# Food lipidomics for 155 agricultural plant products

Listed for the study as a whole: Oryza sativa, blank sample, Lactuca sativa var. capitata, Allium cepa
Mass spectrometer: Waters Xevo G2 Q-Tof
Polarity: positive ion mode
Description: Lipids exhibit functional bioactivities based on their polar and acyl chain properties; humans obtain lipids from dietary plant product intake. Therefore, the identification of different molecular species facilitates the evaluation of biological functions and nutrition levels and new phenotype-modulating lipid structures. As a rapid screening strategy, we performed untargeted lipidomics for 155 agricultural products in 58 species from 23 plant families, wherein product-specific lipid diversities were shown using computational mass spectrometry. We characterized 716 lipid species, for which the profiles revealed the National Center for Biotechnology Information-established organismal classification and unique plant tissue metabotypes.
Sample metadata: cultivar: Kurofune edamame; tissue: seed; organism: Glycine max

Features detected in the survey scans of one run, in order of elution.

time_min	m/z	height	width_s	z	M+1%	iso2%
10.94	1090.9937	1.0e3	12	-	-	-
10.94	157.0839	6.7e2	8	-	-	-
10.95	1045.9605	8.4e2	7	-	-	-
10.95	975.7772	7.7e2	3	-	-	-
10.97	996.8308	1.5e3	8	-	-	-
10.97	193.1441	1.2e3	16	-	-	-
10.97	1003.9456	9.0e2	12	-	-	-
10.97	1045.9471	8.5e2	7	1	37	-
10.97	114.0912	6.9e2	8	-	-	-
10.97	195.1212	6.8e2	38	-	-	-
11.00	149.9317	1.8e3	130	-	-	-
11.00	997.8470	1.2e3	6	-	-	-
11.00	1091.9956	7.4e2	7	-	-	-
11.01	995.8433	2.2e3	7	-	-	-
11.01	279.1597	1.8e3	17	-	-	-
11.01	1053.9605	8.8e2	5	1	93	-
11.01	1033.8476	7.0e2	8	-	-	-
11.01	166.9585	6.3e2	14	-	-	-
11.03	245.1518	6.0e2	11	-	-	-
11.05	399.3431	9.9e2	13	-	-	-
11.05	199.1664	9.0e2	5	-	-	-
11.05	1184.0579	7.0e2	8	-	-	-
11.06	876.7940	1.9e3	18	1	61	-
11.06	149.0269	1.2e3	4	-	-	-
11.06	227.1284	1.0e3	18	-	-	-
11.06	169.0832	7.7e2	6	-	-	-
11.06	207.1611	7.1e2	23	-	-	-
11.07	171.1495	7.9e2	7	-	-	-
11.07	399.3571	6.1e2	6	-	-	-
11.07	157.0847	6.0e2	15	-	-	-
11.08	899.7772	2.2e3	10	-	-	-
11.08	904.8273	1.7e3	11	1	43	-
11.08	873.7761	1.2e3	3	-	-	-
11.08	894.7414	9.7e2	16	-	-	-
11.08	183.1024	8.6e2	16	-	-	-
11.10	149.9342	1.7e3	8	-	-	-
11.10	1041.9436	1.4e3	6	-	-	-
11.10	123.0794	8.4e2	3	-	-	-
11.11	1042.9682	1.0e3	8	-	-	-
11.11	211.1354	9.0e2	15	-	-	-
11.11	936.8883	8.9e2	12	-	-	-
11.13	1093.0140	8.7e2	8	-	-	-
11.13	951.8886	5.6e2	5	-	-	-
11.13	101.0600	5.6e2	5	-	-	-
11.13	167.1083	5.5e2	20	-	-	-
11.14	936.9032	1.5e3	8	-	-	-
11.14	188.9584	1.3e3	76	-	-	-
11.14	985.8399	9.7e2	8	-	-	-
11.14	225.1112	6.2e2	7	-	-	-
11.14	690.4932	5.5e2	7	-	-	-
11.16	1127.0603	2.2e3	7	1	91	45
11.16	977.9207	1.8e3	10	-	-	-
11.16	427.3766	1.4e3	20	-	-	-
11.16	1080.0054	6.9e2	8	-	-	-
11.16	1034.9353	6.2e2	11	-	-	-
11.16	169.0869	6.0e2	9	-	-	-
11.18	251.1857	1.6e3	49	-	-	-
11.18	895.7502	7.2e2	6	-	-	-
11.19	901.8011	2.1e3	18	-	-	-
11.19	872.7643	1.7e3	10	-	-	-
11.19	894.7578	1.1e3	11	-	-	-
11.19	875.7661	9.3e2	13	-	-	-
11.19	903.8425	8.4e2	16	-	-	-
11.19	129.0972	8.2e2	5	-	-	-
11.19	961.8824	7.6e2	6	-	-	-
11.19	878.8095	6.2e2	9	-	-	-
11.21	1053.8197	8.6e2	8	-	-	-
11.21	1038.9504	5.5e2	8	-	-	-
11.23	1058.9602	1.6e3	9	-	-	-
11.23	1044.9469	1.2e3	9	1	62	-
11.23	171.1444	9.8e2	16	-	-	-
11.23	1120.0152	9.2e2	7	-	-	-
11.23	1018.9468	8.4e2	12	-	-	-
11.23	1072.9699	7.4e2	7	-	-	-
11.26	988.7600	2.0e3	7	-	-	-
11.26	1106.0001	1.8e3	8	1	25	-
11.26	1076.9552	1.1e3	7	1	87	-
11.26	990.0869	9.1e2	9	-	-	-
11.26	1119.0181	7.9e2	7	-	-	-
11.28	1105.0201	2.1e3	9	-	-	-
11.28	1017.9585	2.1e3	7	-	-	-
11.28	989.1376	8.5e2	8	2	76	-
11.30	1059.9629	1.7e3	9	-	-	-
11.30	1032.9796	8.8e2	7	-	-	-
11.30	195.1257	8.3e2	9	-	-	-
11.31	399.3410	1.1e3	9	-	-	-
11.31	1051.8283	7.6e2	3	-	-	-
11.31	229.1476	6.8e2	7	-	-	-
11.32	1032.9329	7.5e2	9	-	-	-
11.34	899.7731	8.9e2	6	-	-	-
11.34	239.1261	8.1e2	6	-	-	-
11.34	877.8007	6.6e2	7	-	-	-
11.35	149.0278	1.1e3	8	-	-	-
11.35	904.8300	1.1e3	5	1	44	-
11.35	237.1493	5.9e2	5	-	-	-
11.36	279.1595	2.1e3	9	-	-	-
11.36	897.7709	1.6e3	5	-	-	-
11.36	420.3220	1.0e3	9	-	-	-
11.36	875.7811	9.0e2	4	-	-	-
11.36	371.3152	8.6e2	16	-	-	-
11.36	102.0918	8.5e2	8	-	-	-
11.36	211.1308	8.0e2	13	-	-	-
11.36	309.2207	7.1e2	12	-	-	-
11.36	384.3470	6.0e2	10	-	-	-
11.37	251.1875	1.4e3	5	-	-	-
11.37	399.3484	1.1e3	6	-	-	-
11.37	450.3398	6.6e2	13	-	-	-
11.39	872.7771	7.1e2	11	-	-	-
11.40	1055.9677	1.7e3	7	1	97	22
11.40	428.3659	6.2e2	7	-	-	-
11.42	1019.8998	1.5e3	7	-	-	-
11.42	1035.8602	1.1e3	5	1	43	-
11.42	182.1870	7.7e2	5	-	-	-
11.42	195.1232	6.8e2	4	-	-	-
11.42	205.0889	6.6e2	7	-	-	-
11.42	171.1527	9.1e2	2	-	-	-
11.42	195.1319	8.1e2	10	-	-	-
11.42	237.1729	6.7e2	8	-	-	-
11.43	171.1491	8.3e2	19	-	-	-
11.43	155.1100	6.7e2	4	-	-	-
11.45	114.0940	8.6e2	11	-	-	-
11.45	288.1757	6.4e2	5	-	-	-
11.46	690.5021	9.0e2	11	-	-	-
11.46	903.8041	9.0e2	4	-	-	-
11.47	190.9607	1.3e3	12	-	-	-
11.49	1018.9378	1.4e3	6	-	-	-
11.49	896.7707	1.2e3	6	-	-	-
11.49	981.8856	1.1e3	4	-	-	-
11.49	237.1618	9.6e2	5	-	-	-
11.49	223.1583	5.5e2	5	-	-	-
11.50	876.8026	1.7e3	15	-	-	-
11.50	1044.9438	1.3e3	7	-	-	-
11.50	981.8697	1.0e3	7	1	77	-
11.50	185.1178	6.3e2	12	-	-	-
11.52	896.7606	1.7e3	11	-	-	-
11.52	188.9575	1.3e3	8	-	-	-
11.53	714.5038	1.1e3	11	-	-	-
11.53	309.2309	8.3e2	10	-	-	-
11.53	171.1502	8.2e2	7	-	-	-
11.53	225.1127	6.1e2	5	-	-	-
11.54	1007.8910	2.0e3	8	-	-	-
11.54	899.7729	1.3e3	6	-	-	-
11.55	1043.9621	1.9e3	10	1	96	-
11.55	1005.9547	1.4e3	12	-	-	-
11.55	227.1318	9.5e2	5	-	-	-
11.55	169.0891	6.2e2	5	-	-	-
11.55	981.8445	5.5e2	3	-	-	-
11.55	193.1425	1.5e3	6	-	-	-
11.55	413.2672	7.4e2	11	-	-	-
11.56	190.9579	1.4e3	11	-	-	-
11.56	1043.9868	1.2e3	6	-	-	-
11.56	195.1229	9.4e2	4	-	-	-
11.57	427.3766	1.9e3	5	-	-	-
11.57	1023.8769	1.0e3	8	1	49	-
11.57	877.8146	9.6e2	3	-	-	-
11.57	875.7754	6.7e2	7	-	-	-
11.58	1044.9666	1.9e3	3	-	-	-
11.58	876.7798	1.2e3	4	-	-	-
11.58	899.7882	1.1e3	15	-	-	-
11.58	872.7612	1.0e3	8	-	-	-
11.59	904.8172	8.9e2	6	-	-	-
11.59	895.7294	6.6e2	2	-	-	-
11.60	1043.9430	1.1e3	6	-	-	-
11.60	195.1265	8.2e2	9	-	-	-
11.61	420.3160	1.4e3	15	-	-	-
11.61	449.3341	1.1e3	4	-	-	-
11.61	1008.9097	9.4e2	9	1	51	-
11.62	157.0881	6.3e2	7	-	-	-
11.62	209.0814	5.5e2	4	-	-	-
11.63	964.9260	1.2e3	3	-	-	-
11.63	714.5121	8.4e2	3	-	-	-
11.64	211.1323	6.7e2	5	-	-	-
11.64	114.0911	6.7e2	5	-	-	-
11.65	874.7782	1.2e3	11	-	-	-
11.65	205.0845	1.1e3	2	-	-	-
11.65	371.3159	7.8e2	4	-	-	-
11.65	873.7707	1.1e3	8	-	-	-
11.65	155.1097	8.1e2	6	-	-	-
11.65	225.1140	5.6e2	3	-	-	-
11.65	279.1548	1.8e3	4	-	-	-
11.65	155.1070	6.3e2	2	-	-	-
11.65	130.1568	5.7e2	2	-	-	-
11.66	399.3475	1.2e3	6	-	-	-
11.66	237.1668	8.4e2	5	-	-	-
11.66	1007.9228	5.9e2	1	-	-	-
11.67	872.7659	1.2e3	2	-	-	-
11.67	169.0872	1.1e3	6	-	-	-
11.67	310.2307	5.6e2	1	-	-	-
11.67	896.7564	1.6e3	3	-	-	-
11.67	903.8248	1.2e3	2	-	-	-
11.67	877.8005	8.4e2	3	-	-	-
11.67	428.3832	7.2e2	1	-	-	-
11.68	279.1688	1.1e3	2	-	-	-
11.68	151.0968	1.0e3	14	-	-	-
11.68	444.4028	1.0e3	8	1	19	-
11.68	877.8144	6.9e2	4	-	-	-
11.68	226.1864	5.8e2	2	-	-	-
11.68	413.2665	5.6e2	3	-	-	-
11.68	209.1211	5.6e2	2	-	-	-
11.68	901.7841	8.1e2	1	-	-	-
